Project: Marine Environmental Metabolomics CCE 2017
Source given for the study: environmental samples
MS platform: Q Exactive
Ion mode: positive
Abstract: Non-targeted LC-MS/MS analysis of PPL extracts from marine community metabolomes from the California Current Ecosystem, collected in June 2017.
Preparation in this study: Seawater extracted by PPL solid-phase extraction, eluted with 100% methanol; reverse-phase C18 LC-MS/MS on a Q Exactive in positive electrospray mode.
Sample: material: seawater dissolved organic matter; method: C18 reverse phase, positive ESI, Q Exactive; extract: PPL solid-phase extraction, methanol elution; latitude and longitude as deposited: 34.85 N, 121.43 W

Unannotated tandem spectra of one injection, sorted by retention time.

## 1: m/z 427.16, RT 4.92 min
+++ (above 40% of base peak):
427.155; 331.118; 363.145; 285.113; 349.130; 303.123; 271.097; 215.107; 409.147; 243.102; 317.140; 377.123; 313.107; 391.137

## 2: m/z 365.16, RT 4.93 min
+++ (above 40% of base peak):
365.165; 347.153; 301.144
++ (10-40%):
333.144; 329.139; 319.156; 241.121; 347.115; 287.130; 227.107; 283.133; 259.133; 255.138; 213.127

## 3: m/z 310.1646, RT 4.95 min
+++ (above 40% of base peak):
246.113; 278.138; 310.165; 218.118
++ (10-40%):
190.123; 264.123; 292.119
+ (below 10%):
278.104; 220.097; 232.097; 292.156; 250.107; 260.091

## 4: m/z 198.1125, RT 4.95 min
+++ (above 40% of base peak):
124.076; 198.113
++ (10-40%):
138.091; 166.086

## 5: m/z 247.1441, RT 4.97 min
+++ (above 40% of base peak):
202.123; 247.145
++ (10-40%):
230.118; 174.092; 174.128
+ (below 10%):
212.107; 176.107

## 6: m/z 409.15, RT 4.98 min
+++ (above 40% of base peak):
409.150; 207.976; 391.136
++ (10-40%):
285.112; 345.135; 331.119; 377.125; 363.144; 299.128; 313.107; 373.125; 327.123; 243.101; 257.117

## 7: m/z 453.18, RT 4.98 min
+++ (above 40% of base peak):
453.177
++ (10-40%):
421.154; 447.348; 435.176; 267.081; 357.136; 417.156; 389.166; 371.152; 311.129
+ (below 10%):
375.150; 315.125; 329.138; 339.125

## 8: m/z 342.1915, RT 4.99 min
+++ (above 40% of base peak):
176.092; 93.070; 144.066; 121.101
++ (10-40%):
116.071; 84.045; 342.195; 158.081; 159.066; 75.044
+ (below 10%):
111.081; 91.054

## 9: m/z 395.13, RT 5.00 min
+++ (above 40% of base peak):
395.133; 377.164
++ (10-40%):
331.155; 359.150; 271.133; 313.143; 377.124; 317.141; 243.101; 363.156; 331.119; 257.117; 349.128; 299.128

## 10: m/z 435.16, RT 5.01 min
+++ (above 40% of base peak):
403.144; 417.159; 371.151; 357.135; 311.128; 389.162; 399.141; 279.138; 283.133; 353.139; 251.108; 265.122; 375.148; 325.145

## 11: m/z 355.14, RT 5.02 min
+++ (above 40% of base peak):
291.123; 277.107; 337.128; 231.102; 189.091; 319.118; 259.096; 309.132; 249.111; 273.112; 323.115; 203.107; 245.117; 217.086

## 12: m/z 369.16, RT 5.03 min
+++ (above 40% of base peak):
305.139; 351.143; 369.155; 245.117; 273.113; 291.123; 333.134; 231.102; 287.128; 203.107; 259.133; 189.091; 173.096; 217.086

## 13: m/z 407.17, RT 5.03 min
+++ (above 40% of base peak):
407.176; 389.165
++ (10-40%):
343.155; 371.149; 375.155; 283.133; 343.122; 255.137; 329.140; 389.115; 269.118; 315.125; 361.168; 297.149

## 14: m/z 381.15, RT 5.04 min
+++ (above 40% of base peak):
349.139; 363.146; 317.139; 303.124; 345.134; 257.117; 229.122; 271.133; 215.107; 335.150; 285.112; 299.128; 243.101; 321.136

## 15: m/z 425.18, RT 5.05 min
+++ (above 40% of base peak):
425.184
++ (10-40%):
361.127; 407.181
+ (below 10%):
347.113; 301.108; 343.155; 407.126; 329.136; 347.152; 227.108; 269.117; 329.108; 319.118; 255.102

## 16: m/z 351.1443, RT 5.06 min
+++ (above 40% of base peak):
351.147; 333.135; 287.128; 305.139
++ (10-40%):
319.126; 273.113; 259.132; 315.123; 245.117; 227.107; 241.123; 203.107; 291.126; 199.112

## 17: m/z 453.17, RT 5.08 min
+++ (above 40% of base peak):
421.154; 357.136; 267.081; 417.154; 329.142; 269.119; 375.149; 447.347; 435.172; 371.150; 343.157; 389.163; 311.130; 283.135

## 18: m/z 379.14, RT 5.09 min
+++ (above 40% of base peak):
379.140
++ (10-40%):
361.130; 361.169; 333.135; 315.124; 315.160; 347.121; 241.123; 213.091; 301.145; 273.113; 287.130; 347.161; 227.107

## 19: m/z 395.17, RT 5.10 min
+++ (above 40% of base peak):
395.174; 377.164; 331.155; 359.150; 363.154; 271.133; 317.140; 313.143; 257.117; 299.128
++ (10-40%):
331.120; 317.103; 243.101; 215.107

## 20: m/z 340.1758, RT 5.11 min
+++ (above 40% of base peak):
340.176; 294.170; 95.086; 175.112
++ (10-40%):
203.107; 202.123; 80.050; 262.144; 234.149; 207.138; 133.101; 161.096; 166.087; 119.086

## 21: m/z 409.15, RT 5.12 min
+++ (above 40% of base peak):
409.149
++ (10-40%):
331.118; 391.137; 345.135; 359.158; 285.113; 377.124; 363.145; 349.128; 313.107; 257.117; 373.127; 391.186; 373.167

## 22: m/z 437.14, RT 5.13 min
+++ (above 40% of base peak):
437.143
++ (10-40%):
419.182; 405.168; 373.125; 341.140; 419.134; 327.123; 295.132; 299.128; 355.158; 359.112; 327.160; 359.154; 313.142

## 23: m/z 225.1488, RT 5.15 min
+++ (above 40% of base peak):
85.029; 207.138; 123.117
++ (10-40%):
225.149; 151.076
+ (below 10%):
107.086; 121.101; 167.107; 125.096; 149.096; 99.044; 139.112

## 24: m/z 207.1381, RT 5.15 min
+++ (above 40% of base peak):
85.029; 189.128; 123.117
++ (10-40%):
207.138
+ (below 10%):
151.076

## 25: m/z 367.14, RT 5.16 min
+++ (above 40% of base peak):
367.140; 335.121; 349.129; 289.108
++ (10-40%):
349.168; 243.102; 303.125; 229.122; 303.159; 331.155; 257.117; 275.129; 215.107; 321.134

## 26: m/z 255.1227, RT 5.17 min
+++ (above 40% of base peak):
177.091; 223.097; 131.086; 191.107; 159.081; 205.086; 195.102
++ (10-40%):
187.076; 117.070; 237.112; 163.076; 149.096; 135.081; 209.117

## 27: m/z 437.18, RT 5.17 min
+++ (above 40% of base peak):
419.178; 373.170; 405.168; 341.140; 359.152; 313.143; 299.127; 401.162; 253.123; 285.112; 359.110; 313.107; 327.127; 345.136

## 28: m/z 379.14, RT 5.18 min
+++ (above 40% of base peak):
379.139
++ (10-40%):
361.168; 361.129; 315.159; 347.121; 315.123; 343.155; 269.118; 255.138; 287.129; 227.107; 273.113; 301.109; 301.144

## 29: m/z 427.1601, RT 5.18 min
+++ (above 40% of base peak):
349.129; 331.118; 303.123; 391.137; 289.107; 271.096; 363.146; 285.112; 377.122; 345.134; 317.139; 409.150; 243.101; 201.091

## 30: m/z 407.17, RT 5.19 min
+++ (above 40% of base peak):
407.174; 389.163
++ (10-40%):
343.156; 375.154; 283.133; 301.144; 371.151; 269.118; 329.140; 227.107; 211.112; 297.148; 311.128; 301.107

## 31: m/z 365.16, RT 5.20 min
+++ (above 40% of base peak):
365.163; 347.152; 301.144
++ (10-40%):
333.143; 319.155; 241.122; 329.139; 287.129; 301.113; 199.112; 259.133; 255.111; 273.113; 305.141

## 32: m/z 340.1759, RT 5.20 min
+++ (above 40% of base peak):
294.170; 262.144; 202.123; 175.112; 203.107
++ (10-40%):
95.086; 308.149; 166.086; 276.727; 80.050; 234.149; 308.113; 230.117; 207.139

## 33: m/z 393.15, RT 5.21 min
+++ (above 40% of base peak):
375.144; 347.150; 329.139; 241.123; 269.118; 361.135; 287.129; 315.125; 333.137; 357.134; 301.144; 283.133; 227.107; 255.102

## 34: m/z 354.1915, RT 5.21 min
+++ (above 40% of base peak):
308.185; 354.192
++ (10-40%):
95.086; 88.039; 94.065; 155.107
+ (below 10%):
216.139; 248.165; 294.170; 180.102; 226.108; 108.081; 322.165; 154.086

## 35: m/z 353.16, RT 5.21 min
+++ (above 40% of base peak):
353.161; 335.150; 289.144; 317.139; 215.107; 229.122; 275.128; 271.133; 321.143; 187.112; 257.117; 201.091; 335.113; 261.111

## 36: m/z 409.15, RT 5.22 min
+++ (above 40% of base peak):
409.149
++ (10-40%):
391.134; 285.112; 345.135; 257.117; 271.097; 331.119; 299.128; 377.127; 363.145; 317.140; 391.187; 243.102; 373.126

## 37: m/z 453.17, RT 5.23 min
+++ (above 40% of base peak):
435.170; 447.348; 421.157; 375.147; 357.135; 329.139; 269.118; 417.153; 297.112; 389.166; 403.141; 315.124; 371.151; 311.128

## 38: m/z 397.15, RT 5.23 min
+++ (above 40% of base peak):
397.146; 319.118; 301.107; 379.135; 333.134
++ (10-40%):
273.113; 365.125; 227.107; 351.144; 229.122; 287.128; 315.122; 259.097; 245.117

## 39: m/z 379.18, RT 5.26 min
+++ (above 40% of base peak):
379.181; 361.130; 347.121; 333.134; 361.167; 343.155; 315.160; 319.124; 315.124; 287.129; 273.113; 241.122; 255.102; 301.112

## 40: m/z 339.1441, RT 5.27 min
+++ (above 40% of base peak):
339.145; 321.134; 275.129; 261.111; 215.107; 293.137; 233.117; 303.123; 173.097; 243.102; 201.091; 187.112
++ (10-40%):
219.101; 205.123

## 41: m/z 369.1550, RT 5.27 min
+++ (above 40% of base peak):
351.143; 245.118; 291.123; 369.154; 305.139; 333.133; 231.101; 273.112; 287.128; 217.122; 203.107; 323.150; 319.119; 337.094

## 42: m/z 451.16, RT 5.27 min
+++ (above 40% of base peak):
451.155
++ (10-40%):
433.144; 419.134; 387.144; 373.127; 327.121; 355.115; 405.155; 341.137; 239.108; 267.103; 253.123; 447.347; 433.193

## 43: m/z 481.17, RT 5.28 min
+++ (above 40% of base peak):
481.164
++ (10-40%):
311.127; 463.152; 447.348; 403.139; 269.117; 385.128; 417.157; 431.130; 95.049; 297.112; 357.135; 449.145; 109.065

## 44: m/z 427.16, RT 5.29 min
+++ (above 40% of base peak):
427.155; 331.118; 271.097; 303.123; 285.112; 349.129; 289.107; 203.107; 363.145; 317.139; 391.133; 215.107; 409.143
++ (10-40%):
377.119

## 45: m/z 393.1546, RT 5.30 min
+++ (above 40% of base peak):
393.155
++ (10-40%):
375.144; 329.139; 347.149; 361.135; 269.118; 315.124; 287.128; 301.144; 357.133; 241.122; 227.107; 273.112; 283.133

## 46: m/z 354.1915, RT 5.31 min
+++ (above 40% of base peak):
354.193; 294.170; 88.039; 308.186
++ (10-40%):
95.086; 337.165; 322.129; 336.146; 262.144; 202.123; 175.112; 234.149; 203.107; 322.165

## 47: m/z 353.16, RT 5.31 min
+++ (above 40% of base peak):
353.162; 335.150; 289.144; 317.139; 275.128; 229.122; 215.107; 257.117; 187.112; 307.155; 247.133; 271.133; 321.144; 201.091

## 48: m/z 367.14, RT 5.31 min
+++ (above 40% of base peak):
367.138; 349.129; 243.101; 303.159
++ (10-40%):
331.154; 229.123; 349.167; 215.107; 303.124; 289.108; 257.117; 201.091; 321.134; 261.111

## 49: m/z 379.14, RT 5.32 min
+++ (above 40% of base peak):
379.139
++ (10-40%):
361.167; 315.160; 361.129; 343.155; 199.112; 273.112; 315.124; 347.119; 301.107; 333.134; 241.123; 255.138; 301.144

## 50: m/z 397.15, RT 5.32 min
+++ (above 40% of base peak):
319.118; 273.113; 379.135; 333.134; 301.108; 287.128; 351.145; 259.096; 227.107; 365.127; 347.115; 215.107; 213.091; 301.144

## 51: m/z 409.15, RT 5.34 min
+++ (above 40% of base peak):
409.149
++ (10-40%):
331.119; 391.135; 345.135; 285.112; 363.145; 377.124; 313.107; 299.128; 271.133; 257.117; 303.124; 229.122; 313.144

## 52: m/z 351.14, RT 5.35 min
+++ (above 40% of base peak):
351.145; 305.139; 333.134; 287.129
++ (10-40%):
245.117; 273.113; 319.125; 227.107; 291.125; 333.171; 315.123; 199.112; 259.133; 241.123

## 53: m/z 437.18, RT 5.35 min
+++ (above 40% of base peak):
419.179; 405.168; 373.168; 253.122; 401.161; 295.133; 341.139; 313.143; 359.152; 241.123; 327.123; 285.113; 419.131; 345.136

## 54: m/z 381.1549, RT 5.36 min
+++ (above 40% of base peak):
381.155; 164.071; 363.144; 303.123; 257.117; 317.139; 335.150
++ (10-40%):
345.134; 285.112; 271.133; 275.129; 229.123; 215.107; 196.097

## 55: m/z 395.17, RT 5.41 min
+++ (above 40% of base peak):
395.171; 377.162; 331.155; 317.139; 271.133; 359.150; 299.128
++ (10-40%):
363.152; 313.143; 257.118; 229.123; 285.149; 349.130; 349.166

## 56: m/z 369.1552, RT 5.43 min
+++ (above 40% of base peak):
369.154; 351.145; 273.112; 245.117; 333.134; 305.139; 231.102; 291.123; 203.107; 287.128; 217.122; 189.091; 227.107; 259.097

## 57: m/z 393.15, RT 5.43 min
+++ (above 40% of base peak):
393.155
++ (10-40%):
375.143; 329.139; 315.123; 347.150; 241.122; 269.117; 361.135; 301.144; 227.107; 311.127; 357.134; 297.113; 287.128

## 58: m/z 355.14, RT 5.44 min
+++ (above 40% of base peak):
291.123; 231.102; 277.107; 337.125; 189.091; 217.086; 203.107; 259.097; 319.154; 245.117; 249.111; 323.111; 263.129; 305.103

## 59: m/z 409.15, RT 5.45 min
+++ (above 40% of base peak):
409.148
++ (10-40%):
391.133; 331.119; 345.135; 285.112; 317.139; 271.133; 303.123; 257.117; 229.122; 239.107; 299.128; 377.122; 363.142

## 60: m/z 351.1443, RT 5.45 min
+++ (above 40% of base peak):
351.145; 333.134; 287.128
++ (10-40%):
305.139; 227.107; 273.113; 245.117; 259.131; 231.101; 199.112; 217.122; 241.123; 319.122; 255.102

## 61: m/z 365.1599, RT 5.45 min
+++ (above 40% of base peak):
365.162; 347.151; 301.144; 319.155
++ (10-40%):
287.128; 227.107; 333.141; 241.122; 329.139; 199.112; 305.140; 259.133; 269.117; 213.128

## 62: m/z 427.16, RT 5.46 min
+++ (above 40% of base peak):
303.122; 349.127; 331.118; 271.097; 363.145; 243.102; 257.116; 409.147; 395.133; 377.119; 215.107; 289.107; 229.122; 173.096

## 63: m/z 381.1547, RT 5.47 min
+++ (above 40% of base peak):
381.155; 317.139; 303.123; 363.146
++ (10-40%):
349.132; 335.150; 345.134; 285.112; 229.122; 257.118; 275.128; 215.107; 243.101; 299.128

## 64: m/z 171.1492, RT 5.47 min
+++ (above 40% of base peak):
171.149; 89.071
++ (10-40%):
83.086

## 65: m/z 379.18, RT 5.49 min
+++ (above 40% of base peak):
379.179; 361.167; 361.129; 315.159; 315.123; 333.133; 227.106
++ (10-40%):
255.138; 287.128; 301.107; 301.144; 343.155; 241.123; 213.091

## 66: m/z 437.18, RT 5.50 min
+++ (above 40% of base peak):
437.185; 419.176
++ (10-40%):
266.136; 313.143; 341.140; 401.161; 373.169; 405.166; 253.122; 359.109; 391.182; 359.153; 355.155; 405.120

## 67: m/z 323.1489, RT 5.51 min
+++ (above 40% of base peak):
323.151; 305.139; 259.133; 277.144; 291.132; 217.122
++ (10-40%):
245.117; 287.128; 203.106; 189.091; 175.112; 217.086; 171.117; 173.096

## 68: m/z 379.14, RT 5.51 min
+++ (above 40% of base peak):
379.138
++ (10-40%):
361.167; 315.159; 343.155; 361.128; 255.138; 333.134; 241.123; 333.170; 255.102; 301.144; 287.129; 315.124; 157.101

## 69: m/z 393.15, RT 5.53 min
+++ (above 40% of base peak):
393.154
++ (10-40%):
375.145; 315.123; 361.135; 329.139; 287.128; 269.118; 347.150; 227.107; 375.183; 301.144; 283.133; 357.133; 241.122

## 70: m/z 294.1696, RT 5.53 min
+++ (above 40% of base peak):
294.170; 80.050; 95.086; 202.123
++ (10-40%):
262.144; 234.149; 140.071; 205.123; 166.086; 145.101; 94.065; 119.086; 173.096; 174.128

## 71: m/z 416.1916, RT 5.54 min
+++ (above 40% of base peak):
245.102; 155.070
++ (10-40%):
195.065; 227.091; 137.060; 213.076; 167.071; 111.044; 381.155; 149.060
+ (below 10%):
81.070; 349.128; 153.055; 321.134

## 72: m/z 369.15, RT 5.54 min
+++ (above 40% of base peak):
291.123; 369.154; 305.139; 351.144; 245.118; 273.112; 231.102; 333.133; 203.107; 189.091; 227.107; 287.127; 277.140; 259.096

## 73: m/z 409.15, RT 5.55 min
+++ (above 40% of base peak):
409.148
++ (10-40%):
331.118; 391.132; 345.134; 285.112; 303.123; 257.117; 313.107; 299.128; 363.142; 345.171; 243.101; 373.169; 271.098

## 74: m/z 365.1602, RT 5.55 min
+++ (above 40% of base peak):
365.162; 347.151
++ (10-40%):
301.144; 287.129; 319.155; 329.139; 241.123; 259.133; 255.138; 227.107; 305.140; 199.112; 213.128; 273.113

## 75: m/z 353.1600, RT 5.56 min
+++ (above 40% of base peak):
353.161; 335.150; 289.144; 229.122; 275.128; 317.139; 173.096; 215.107
++ (10-40%):
257.118; 88.039; 187.112; 201.091; 247.095; 243.138

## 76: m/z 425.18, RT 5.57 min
+++ (above 40% of base peak):
329.139; 347.150; 301.143; 315.122; 407.176; 227.107; 343.155; 241.123; 361.167; 269.117; 301.107; 389.160; 215.107; 375.148

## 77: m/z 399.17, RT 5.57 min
+++ (above 40% of base peak):
303.122; 321.133; 215.107; 275.128; 243.102; 381.153; 257.117; 289.107; 109.065; 261.112; 201.091; 229.122; 233.116; 363.143

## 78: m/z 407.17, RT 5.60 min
+++ (above 40% of base peak):
407.173; 389.160
++ (10-40%):
343.155; 371.150; 329.139; 283.133; 311.127; 241.122; 361.167; 375.156; 301.144; 255.138; 325.144; 269.118

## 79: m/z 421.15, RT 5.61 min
+++ (above 40% of base peak):
421.148
++ (10-40%):
357.174; 403.184; 403.130; 343.153; 375.140; 325.144; 343.120; 389.123; 339.160; 297.149; 389.173; 297.112; 315.124

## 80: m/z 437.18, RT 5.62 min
+++ (above 40% of base peak):
437.186; 419.176; 341.139; 373.169
++ (10-40%):
359.151; 401.162; 313.143; 405.165; 253.123; 299.128; 327.123; 355.155; 267.138; 239.106

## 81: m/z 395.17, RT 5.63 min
+++ (above 40% of base peak):
395.172; 377.161; 359.150; 317.139; 331.155; 271.133
++ (10-40%):
299.128; 313.143; 363.150; 257.117; 229.122; 285.112; 215.107; 285.148

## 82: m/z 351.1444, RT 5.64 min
+++ (above 40% of base peak):
351.144; 333.134; 305.139
++ (10-40%):
287.128; 245.117; 273.113; 259.133; 217.123; 333.171; 319.122; 227.107; 231.101; 287.164; 241.123

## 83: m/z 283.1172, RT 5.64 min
+++ (above 40% of base peak):
205.086; 237.112; 177.091; 283.116
++ (10-40%):
149.096; 191.106; 133.101; 159.081; 223.096; 209.116; 161.096; 265.144; 205.121; 163.075

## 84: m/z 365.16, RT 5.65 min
+++ (above 40% of base peak):
365.161; 347.151; 259.071; 301.144; 241.122; 287.128; 319.155
++ (10-40%):
259.133; 329.139; 227.107; 213.128; 283.133; 273.149; 255.137

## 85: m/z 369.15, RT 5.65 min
+++ (above 40% of base peak):
369.148; 245.117; 291.123; 273.113; 231.101; 305.138; 351.145; 217.123; 287.128; 333.134; 319.118; 189.091; 337.130; 259.133

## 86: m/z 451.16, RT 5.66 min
+++ (above 40% of base peak):
451.153
++ (10-40%):
433.150; 419.186; 447.346; 415.183; 327.123; 299.127; 419.127; 355.118; 405.151; 341.139; 433.202; 285.112; 313.144

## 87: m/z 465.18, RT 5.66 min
+++ (above 40% of base peak):
465.180
++ (10-40%):
433.152; 447.160; 387.145; 327.124; 369.132; 341.140; 447.345; 415.136; 281.117; 173.096; 95.049; 359.151; 109.065

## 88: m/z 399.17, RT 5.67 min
+++ (above 40% of base peak):
367.150; 303.123; 349.135; 321.134; 261.112; 243.101; 257.118; 275.129; 215.107; 289.109; 173.096; 201.091; 381.153; 317.107

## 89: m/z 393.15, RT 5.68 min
+++ (above 40% of base peak):
393.154
++ (10-40%):
375.144; 347.150; 241.123; 315.123; 329.139; 287.128; 361.133; 269.117; 301.144; 227.107; 375.183; 357.133; 297.113

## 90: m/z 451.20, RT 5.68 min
+++ (above 40% of base peak):
373.127; 419.128; 433.138; 447.346; 327.124; 271.131; 239.108; 433.199; 215.108; 341.137; 285.109; 419.177; 451.202; 253.123

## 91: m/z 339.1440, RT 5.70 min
+++ (above 40% of base peak):
339.143; 261.112; 215.107; 275.128; 321.134; 233.117; 187.112; 173.096; 201.091; 293.139; 243.101; 219.102; 229.122
++ (10-40%):
279.123
